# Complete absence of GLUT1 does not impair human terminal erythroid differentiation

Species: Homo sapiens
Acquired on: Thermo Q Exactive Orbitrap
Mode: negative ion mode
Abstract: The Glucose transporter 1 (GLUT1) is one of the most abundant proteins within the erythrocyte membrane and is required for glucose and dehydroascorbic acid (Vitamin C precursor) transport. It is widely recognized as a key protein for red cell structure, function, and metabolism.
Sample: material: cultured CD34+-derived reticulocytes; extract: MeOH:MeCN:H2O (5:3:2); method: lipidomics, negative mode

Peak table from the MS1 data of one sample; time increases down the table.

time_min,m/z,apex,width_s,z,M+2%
4.25,127.872,1.9e4,27,-,-
4.25,302.148,1.9e4,8,-,-
4.25,258.901,1.8e4,7,-,-
4.25,475.383,1.8e4,3,-,-
4.26,156.017,8.7e4,57,-,-
4.26,135.920,1.5e4,4,-,-
4.27,173.885,6.5e4,51,-,-
4.27,168.831,5.2e4,47,-,-
4.27,319.056,3.0e4,38,-,-
4.27,281.125,2.2e4,39,-,-
4.27,245.984,1.8e4,6,-,-
4.27,594.123,1.6e4,9,-,-
4.27,509.362,1.7e5,61,1,-
4.27,167.833,1.4e5,56,-,-
4.27,374.054,3.3e4,61,-,-
4.27,285.135,2.7e4,63,-,-
4.27,313.130,2.2e4,52,-,-
4.27,347.035,2.1e4,24,-,-
4.27,549.424,1.9e4,9,-,-
4.27,519.391,1.9e4,9,-,-
4.27,227.990,1.8e4,4,-,-
4.27,366.166,1.6e4,2,-,-
4.27,569.329,1.4e4,3,-,-
4.27,457.209,1.4e4,5,-,-
4.27,144.110,1.4e4,4,-,-
4.27,381.374,1.4e4,2,-,-
4.28,288.031,1.7e5,88,-,-
4.28,166.834,1.2e5,51,-,-
4.28,467.287,5.6e4,80,-,-
4.28,691.566,2.1e4,9,-,-
4.28,311.223,1.7e4,3,-,-
4.28,161.099,1.6e4,16,-,-
4.28,375.294,1.6e4,15,-,-
4.28,383.281,1.6e4,5,-,-
4.28,287.187,1.5e4,3,-,-
4.29,250.048,1.4e5,58,-,-
4.29,391.317,4.7e4,48,-,-
4.29,285.207,3.1e4,68,-,-
4.29,440.105,2.7e4,51,-,-
4.29,397.333,2.4e4,62,-,-
4.29,534.355,2.3e4,35,-,-
4.29,209.959,2.2e4,3,-,-
4.29,1158.171,2.1e4,61,-,-
4.29,413.086,2.0e4,12,-,-
4.29,968.196,1.8e4,5,-,-
4.29,523.379,1.7e4,7,-,-
4.29,285.098,1.6e4,7,-,-
4.29,606.449,1.6e4,8,-,-
4.29,475.255,1.4e4,3,-,-
4.30,365.265,7.9e4,53,-,-
4.30,245.103,6.6e4,89,-,-
4.30,128.998,3.2e4,39,-,-
4.30,431.229,2.9e4,60,-,-
4.30,470.262,2.6e4,65,-,-
4.30,245.903,1.7e4,5,-,-
4.30,821.567,1.6e4,4,-,-
4.31,166.993,6.7e4,89,-,-
4.31,187.884,4.7e4,56,-,-
4.31,443.243,4.5e4,46,-,-
4.31,189.881,3.1e4,57,-,-
4.31,327.145,2.3e4,56,-,-
4.31,438.108,2.3e4,36,-,-
4.31,490.253,1.6e4,6,-,-
4.31,537.383,1.6e4,4,-,-
4.31,346.075,5.0e4,56,-,-
4.31,429.124,2.2e4,47,-,-
4.31,695.300,1.9e4,10,-,-
4.31,431.193,1.8e4,5,-,-
4.31,453.395,1.6e4,13,-,-
4.32,171.888,9.6e4,53,-,-
4.32,209.085,3.4e4,70,-,-
4.32,153.022,2.8e4,64,-,-
4.32,367.262,2.8e4,51,-,-
4.32,308.007,2.2e4,48,-,-
4.32,259.082,2.1e4,34,-,-
4.32,310.004,2.0e4,49,-,-
4.32,534.135,1.9e4,15,-,-
4.32,341.161,1.8e4,11,-,-
4.32,399.239,1.8e4,4,-,-
4.32,353.200,1.7e4,3,-,-
4.33,413.155,1.4e5,60,-,-
4.33,252.045,9.6e4,57,-,-
4.33,211.953,5.9e4,47,-,-
4.33,454.208,2.7e4,54,-,-
4.33,341.197,2.3e4,49,-,-
4.33,401.218,2.1e4,57,-,-
4.33,411.348,2.1e4,29,-,-
4.33,366.268,1.9e4,17,-,-
4.33,289.032,1.8e4,11,-,-
4.33,253.145,1.7e4,10,-,-
4.33,303.145,1.7e4,6,-,-
4.33,425.364,1.7e4,10,-,-
4.34,344.078,4.8e4,54,-,-
4.34,371.097,4.4e4,58,-,-
4.34,567.297,3.3e4,69,-,-
4.34,227.023,2.4e4,51,-,-
4.34,225.113,2.4e4,55,-,-
4.34,341.270,1.9e4,30,-,-
4.34,263.950,1.5e5,64,-,-
4.34,145.864,4.1e4,11,-,-
